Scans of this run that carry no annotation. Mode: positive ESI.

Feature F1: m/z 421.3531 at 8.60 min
5-20%	142.9504 154.1103 210.1251 217.1579 243.2251 367.1929 403.3734
20-100%	180.9893 419.3524 421.3486

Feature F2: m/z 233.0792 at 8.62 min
5-20%	232.1243
20-100%	233.0482 233.0787

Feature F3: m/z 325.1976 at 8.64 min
0-5%	167.0599 190.8639 214.0766 229.1748 279.2213 322.0373 323.1748 323.3316
20-100%	325.1990

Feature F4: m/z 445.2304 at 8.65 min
20-100%	135.0772 185.1508 233.0774 315.1028 389.1630 411.3680 427.3604 443.3346 443.3683 445.2310

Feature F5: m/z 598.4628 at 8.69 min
20-100%	170.1216 299.2541 370.2621 398.2750 411.3435 412.3561 426.2838 426.3145 454.3567 595.4636

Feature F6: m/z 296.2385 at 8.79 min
0-5%	261.2252 279.2254
5-20%	202.0994 218.1524 249.2249 251.2456 277.1755 277.1994 279.2498
20-100%	296.2426

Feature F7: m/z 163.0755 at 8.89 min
5-20%	105.0374 144.0278
20-100%	163.0725

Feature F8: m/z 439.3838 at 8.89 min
5-20%	85.0688 109.1047 110.1085 141.1353 195.1271 240.2157 255.2281 347.3223 396.3904
20-100%	439.3782

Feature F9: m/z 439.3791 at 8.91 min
5-20%	123.1047 142.1199 159.0746 211.0654 301.2083 307.1599 320.3077
20-100%	202.1785 422.4058 439.3802

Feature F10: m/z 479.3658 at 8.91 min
20-100%	93.0781 147.1134 193.1006 200.1637 209.1959 337.1046 419.3184 425.4377 462.3423 462.4105

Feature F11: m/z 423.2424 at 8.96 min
20-100%	133.0920 169.0862 180.9885 199.0010 199.1266 237.0430 311.1082 350.1778 360.2977 365.0411

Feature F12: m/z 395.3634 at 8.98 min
20-100%	119.0854 150.1431 159.1179 173.1331 187.1525 213.1656 241.1837 301.2820 393.3029 393.3289

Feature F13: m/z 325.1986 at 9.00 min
0-5%	95.0454 181.1652 193.0724 205.1406 211.0689 219.2069 261.1742 323.1877
5-20%	95.0942
20-100%	325.1963

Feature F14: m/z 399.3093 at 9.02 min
5-20%	397.2840
20-100%	95.0814 112.1238 188.1483 211.1488 309.2641 342.3278 379.3869 380.3386

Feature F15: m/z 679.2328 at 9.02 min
5-20%	337.0507 338.1165 339.1081 365.0751 676.4578 677.4755 677.5074
20-100%	337.1068 365.1355 366.1373

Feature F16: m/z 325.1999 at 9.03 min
0-5%	102.9052 213.0432 267.1293 269.1369 306.1495 323.1486 323.2176
5-20%	212.0701
20-100%	325.2006

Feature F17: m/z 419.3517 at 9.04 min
5-20%	111.0431 125.0591 141.0618 154.0593 192.1004 223.1498 417.3161 417.3537
20-100%	153.0545 419.3466

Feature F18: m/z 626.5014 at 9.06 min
5-20%	171.1151 411.3551 426.1723 427.3107 439.3335 440.3554 626.5067
20-100%	170.1196 426.3210 439.3754

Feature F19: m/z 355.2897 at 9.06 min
20-100%	177.1108 179.0669 182.1185 199.1887 222.0624 264.2514 319.1404 324.2473 331.2313 339.3470

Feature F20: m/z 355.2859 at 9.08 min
20-100%	149.0743 173.8898 200.1965 255.2316 275.2353 337.2657 338.3443 353.1575 353.2362 353.2576

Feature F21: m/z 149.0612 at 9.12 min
5-20%	123.9621
20-100%	149.0580

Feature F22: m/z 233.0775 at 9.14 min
0-5%	194.0018
5-20%	109.0281 179.1325
20-100%	233.0750

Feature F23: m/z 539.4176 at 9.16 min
20-100%	111.0743 160.1217 173.0614 228.2417 265.2396 281.2263 290.1835 296.2637 537.4693 537.4938

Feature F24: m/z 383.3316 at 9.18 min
5-20%	148.0805 159.1046 163.0927 163.1523 169.0772 171.0966 189.0804 217.1956
20-100%	247.2357 383.3323

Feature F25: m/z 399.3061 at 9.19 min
5-20%	139.1433 149.0632 161.1211 225.1458 229.1625 337.1116 338.3448 370.3958 383.3743
20-100%	399.3046

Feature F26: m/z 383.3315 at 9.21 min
20-100%	127.1187 187.0973 242.1892 247.2448 260.2474 271.1501 298.2401 312.3313 338.3283 381.2993

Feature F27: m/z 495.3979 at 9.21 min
5-20%	109.0656 111.1218 114.1039 163.0660 183.1086 215.1775 251.1415 283.1444 408.7708
20-100%	495.3974

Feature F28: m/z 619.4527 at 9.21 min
5-20%	165.0967 183.1632 209.0473 237.1352 323.2923 383.2881 419.2672 602.5902 617.4288
20-100%	619.4482

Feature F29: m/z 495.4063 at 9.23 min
5-20%	175.1197 210.1537 232.7635 263.1732 325.2998 421.3321 480.4910 492.3948 493.2005
20-100%	495.4025

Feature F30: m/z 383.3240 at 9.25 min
20-100%	97.1023 125.1347 127.1141 143.1032 161.0844 179.1707 229.1266 233.2231 253.2071 381.3525

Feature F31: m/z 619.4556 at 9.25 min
20-100%	175.1028 215.1766 233.1764 237.1518 383.2981 419.2817 447.2784 475.2714 475.3294 617.5123

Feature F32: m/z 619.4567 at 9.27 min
5-20%	183.1793 237.1434 239.1628 337.2872 383.3156 475.3387 477.3280 599.5010 617.5080
20-100%	619.4572

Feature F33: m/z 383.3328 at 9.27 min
5-20%	119.0890 123.0933 175.1096 192.1663 326.0115 357.3640 367.2510 381.1935 381.3518
20-100%	383.3297

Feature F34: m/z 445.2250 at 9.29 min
5-20%	179.0526 238.1877 246.1376 343.1716
20-100%	179.0693 315.1096 429.3578 443.2992 443.3336 445.2307

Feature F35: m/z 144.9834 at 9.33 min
0-5%	121.9382
5-20%	122.9486
20-100%	103.9546 121.9682 144.9806

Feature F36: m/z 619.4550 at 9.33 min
20-100%	151.1131 237.1416 238.1512 259.1898 338.0974 355.2818 369.2628 383.3069 419.2661 617.4350

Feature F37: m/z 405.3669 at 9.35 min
0-5%	243.7778 251.2024 255.1711
5-20%	121.0949 133.0847 159.0990 163.0814 205.1964 237.1745
20-100%	405.3727

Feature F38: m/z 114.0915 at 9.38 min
0-5%	113.0921
5-20%	114.0333
20-100%	114.0893

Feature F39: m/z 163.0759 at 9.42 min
5-20%	105.0500
20-100%	105.0235 163.0777

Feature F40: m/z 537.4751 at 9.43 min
20-100%	95.0851 113.0983 139.1436 165.1260 179.1849 280.2686 281.2543 518.4925 518.5298 534.4086

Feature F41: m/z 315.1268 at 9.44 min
5-20%	127.0759 133.0975 150.0529 219.2144 256.2598 258.1638 266.9514 268.0729 313.2129
20-100%	149.0595

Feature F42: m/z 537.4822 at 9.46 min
5-20%	281.3003 282.2547 337.1034 522.3442
20-100%	95.0875 97.0878 133.1022 518.5035 521.4031 537.4899

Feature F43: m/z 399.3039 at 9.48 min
5-20%	135.1185 182.0980
20-100%	145.0949 176.1118 209.1150 229.1975 299.1655 397.2218 397.2942 397.3437

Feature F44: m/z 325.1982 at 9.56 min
0-5%	322.2859 323.2660
5-20%	137.0043 152.1045 156.9996 205.1304 257.2990
20-100%	325.1975

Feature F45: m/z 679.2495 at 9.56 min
0-5%	283.2723 337.0397 338.0826 677.6044
5-20%	338.1116 676.5341 677.4934
20-100%	337.1053 365.1363 366.1390

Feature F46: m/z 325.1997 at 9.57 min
0-5%	129.9936 309.2207
5-20%	99.0825 249.2045 323.1826
20-100%	325.2016

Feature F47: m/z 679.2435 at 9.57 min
0-5%	283.2592 339.1285 367.1389 677.4905 677.5384
5-20%	338.1072 365.0781 366.1331
20-100%	337.1062 365.1358

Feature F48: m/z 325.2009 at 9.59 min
5-20%	136.9992 138.9435 189.1329 224.9871 256.8770 260.1465 263.0921 282.1800
20-100%	325.2005

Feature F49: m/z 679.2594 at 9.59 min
0-5%	483.3837 676.5222
5-20%	226.1675 337.0495 338.1070 339.1019 366.1411 677.5008
20-100%	337.1040 365.1378

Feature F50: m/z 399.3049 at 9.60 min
20-100%	97.0632 112.9968 145.0902 175.1595 205.2009 255.2104 299.1535 303.3128 341.3158 397.3890

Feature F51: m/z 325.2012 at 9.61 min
5-20%	169.1205 213.0402 233.9025 256.0152 267.1335
20-100%	325.2030

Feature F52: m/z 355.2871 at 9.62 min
0-5%	279.2741
5-20%	239.1225 245.1192 299.2599 325.0453 331.3033
20-100%	355.2823

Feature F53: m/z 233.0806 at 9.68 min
5-20%	204.0426
20-100%	233.0770

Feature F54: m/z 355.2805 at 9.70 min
5-20%	279.1895 336.2747
20-100%	355.2794

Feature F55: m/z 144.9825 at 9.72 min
5-20%	103.9606 123.9915 131.9622
20-100%	121.9681 144.9855

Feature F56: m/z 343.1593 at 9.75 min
5-20%	105.0197 163.0274 175.0011 299.1293 324.1532 325.1136 341.2832
20-100%	163.0746 164.0710 165.0632

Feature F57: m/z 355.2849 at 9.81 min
0-5%	295.2206
5-20%	190.9051 222.0461 261.2165 330.1446 353.2374
20-100%	355.2799

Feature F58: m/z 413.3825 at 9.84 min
0-5%	97.0587 273.2189
5-20%	109.0664 171.1294 395.3417 395.3658 396.3795 411.3041 411.3558
20-100%	413.3763

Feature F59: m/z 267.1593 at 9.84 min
5-20%	211.1322
20-100%	267.1583

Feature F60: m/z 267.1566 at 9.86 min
20-100%	123.1149 225.1129 254.0034 265.0970

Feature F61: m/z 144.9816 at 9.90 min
0-5%	98.0992
5-20%	103.9472 122.0609 131.9529
20-100%	121.9696 144.9840

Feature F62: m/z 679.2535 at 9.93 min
0-5%	200.9583 226.9442 336.9069 336.9324 339.1060 472.8943
5-20%	338.1071
20-100%	337.1039 365.1375 366.1396

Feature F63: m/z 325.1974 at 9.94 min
5-20%	158.9505 212.8814 233.0863 256.9520 259.0913 268.1266 269.2553 292.1355 306.7198
20-100%	325.1956

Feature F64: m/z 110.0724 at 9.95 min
5-20%	78.0011 81.9366 92.8760 97.9501
20-100%	78.9999 87.0034 88.0016 97.0123 100.0118 110.0692

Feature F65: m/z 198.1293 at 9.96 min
0-5%	163.1540
5-20%	105.0317 145.9770
20-100%	91.0550 141.9559 144.9907 198.1313

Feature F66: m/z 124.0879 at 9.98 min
0-5%	88.9557 108.9579 113.9470 115.9443
5-20%	90.9415 113.9682 115.9677
20-100%	124.0889

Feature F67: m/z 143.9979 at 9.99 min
20-100%	89.9461 91.9239 103.9576 114.9419 114.9551 120.9832 121.9680 122.0261 124.9145 133.9772

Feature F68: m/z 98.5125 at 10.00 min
20-100%	77.9923 87.0031 89.9373 90.9427 96.0069 97.0090

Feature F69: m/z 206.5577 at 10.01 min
5-20%	107.0357 124.0896 143.9648 162.0056 178.9839 178.9977 182.9664
20-100%	105.0350 106.0373 200.9863

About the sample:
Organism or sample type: Homo sapiens
MS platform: maXis
Extract: 80% methanol
Material: skin swab
Treatment: decomposition of donor body outdoors
Clinical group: deceased
Method: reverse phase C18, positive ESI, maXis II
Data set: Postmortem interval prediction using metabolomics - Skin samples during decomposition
